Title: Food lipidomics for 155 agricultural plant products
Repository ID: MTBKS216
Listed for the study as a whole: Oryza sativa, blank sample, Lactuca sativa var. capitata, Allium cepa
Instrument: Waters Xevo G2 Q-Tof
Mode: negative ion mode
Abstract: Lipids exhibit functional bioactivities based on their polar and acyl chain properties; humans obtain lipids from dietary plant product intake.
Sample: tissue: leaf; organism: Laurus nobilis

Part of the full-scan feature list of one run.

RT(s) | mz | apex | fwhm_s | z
111 | 111.007 | 5.6e2 | 2 | -
111 | 136.051 | 2.0e2 | 5 | -
111 | 320.716 | 5.5e2 | 3 | -
111 | 160.846 | 3.2e2 | 2 | -
111 | 261.894 | 3.7e2 | 5 | -
111 | 299.863 | 3.0e2 | 2 | -
111 | 101.935 | 2.7e2 | 2 | -
111 | 324.714 | 3.3e2 | 2 | -
111 | 133.015 | 2.5e2 | 2 | -
111 | 123.053 | 2.5e2 | 2 | -
111 | 102.950 | 2.3e2 | 2 | -
111 | 106.042 | 2.1e2 | 6 | -
112 | 130.040 | 2.5e2 | 2 | -
112 | 107.023 | 1.9e2 | 3 | -
112 | 259.817 | 4.7e2 | 2 | -
112 | 616.231 | 3.4e2 | 1 | -
112 | 210.950 | 3.2e2 | 2 | -
112 | 257.820 | 5.9e2 | 3 | -
113 | 223.840 | 2.7e2 | 2 | -
113 | 725.408 | 2.2e2 | 2 | -
113 | 191.020 | 7.6e2 | 5 | -
113 | 263.889 | 4.8e2 | 2 | -
113 | 116.926 | 3.6e2 | 2 | -
113 | 561.327 | 2.8e2 | 3 | -
114 | 252.995 | 2.4e2 | 2 | -
114 | 562.321 | 2.0e2 | 2 | -
114 | 118.926 | 3.3e2 | 2 | -
114 | 615.238 | 6.5e2 | 1 | -
114 | 121.039 | 2.9e2 | 3 | -
114 | 148.048 | 2.2e2 | 2 | -
115 | 453.287 | 2.6e2 | 4 | -
116 | 320.718 | 4.7e2 | 5 | -
116 | 107.022 | 3.2e2 | 2 | -
117 | 162.840 | 5.6e2 | 3 | -
117 | 223.840 | 3.0e2 | 2 | -
117 | 261.897 | 2.8e2 | 2 | -
117 | 255.826 | 4.4e2 | 3 | -
117 | 109.040 | 7.8e2 | 2 | -
118 | 263.888 | 3.0e2 | 2 | -
118 | 452.273 | 4.6e2 | 1 | -
118 | 324.713 | 3.4e2 | 2 | -
118 | 101.935 | 3.3e2 | 4 | -
118 | 259.814 | 2.1e2 | 4 | -
119 | 160.844 | 3.9e2 | 6 | -
119 | 142.882 | 3.1e2 | 1 | -
119 | 148.052 | 3.0e2 | 3 | -
119 | 191.017 | 7.2e2 | 4 | -
119 | 160.840 | 4.9e2 | 2 | -
119 | 257.822 | 5.0e2 | 2 | -
119 | 279.910 | 2.1e2 | 2 | -
120 | 199.806 | 5.9e2 | 2 | -
120 | 320.712 | 2.8e2 | 2 | -
120 | 144.882 | 4.8e2 | 4 | -
120 | 123.055 | 2.2e2 | 6 | -
121 | 259.819 | 3.3e2 | 2 | -
121 | 107.023 | 3.0e2 | 1 | -
121 | 134.033 | 2.5e2 | 2 | -
122 | 160.843 | 5.5e2 | 2 | -
122 | 299.870 | 2.5e2 | 2 | -
122 | 297.866 | 5.0e2 | 2 | -
123 | 191.021 | 7.4e2 | 3 | -
123 | 259.813 | 3.1e2 | 2 | -
123 | 255.823 | 6.7e2 | 4 | -
123 | 261.895 | 5.5e2 | 5 | -
123 | 551.300 | 4.8e2 | 3 | -
123 | 223.841 | 2.3e2 | 2 | -
123 | 110.037 | 5.3e2 | 3 | -
123 | 136.044 | 3.3e2 | 2 | -
123 | 222.832 | 2.7e2 | 2 | -
124 | 320.712 | 3.0e2 | 2 | -
124 | 142.882 | 4.1e2 | 6 | -
124 | 210.949 | 3.8e2 | 2 | -
124 | 789.433 | 2.6e2 | 2 | -
124 | 121.042 | 2.3e2 | 5 | -
124 | 144.920 | 4.1e2 | 2 | -
124 | 299.866 | 2.2e2 | 2 | -
125 | 295.229 | 4.0e2 | 3 | -
125 | 225.802 | 3.8e2 | 2 | -
125 | 148.052 | 3.3e2 | 3 | -
125 | 199.809 | 6.4e2 | 2 | -
125 | 118.924 | 3.2e2 | 2 | -
125 | 318.719 | 2.6e2 | 2 | -
126 | 144.879 | 5.8e2 | 2 | -
126 | 320.719 | 4.5e2 | 4 | -
126 | 145.050 | 2.1e2 | 2 | -
126 | 101.935 | 3.5e2 | 1 | -
126 | 131.035 | 3.5e2 | 2 | -
127 | 223.843 | 8.4e2 | 2 | -
127 | 322.714 | 5.2e2 | 7 | -
127 | 281.895 | 3.0e2 | 2 | -
127 | 116.929 | 2.7e2 | 5 | -
127 | 257.821 | 5.9e2 | 7 | -
127 | 255.824 | 4.0e2 | 5 | -
128 | 221.908 | 2.1e2 | 3 | -
128 | 191.021 | 8.6e2 | 3 | -
128 | 157.933 | 3.5e2 | 2 | -
128 | 297.869 | 3.2e2 | 6 | -
128 | 299.198 | 3.5e2 | 2 | -
128 | 121.038 | 2.9e2 | 1 | -
128 | 144.882 | 2.6e2 | 8 | -
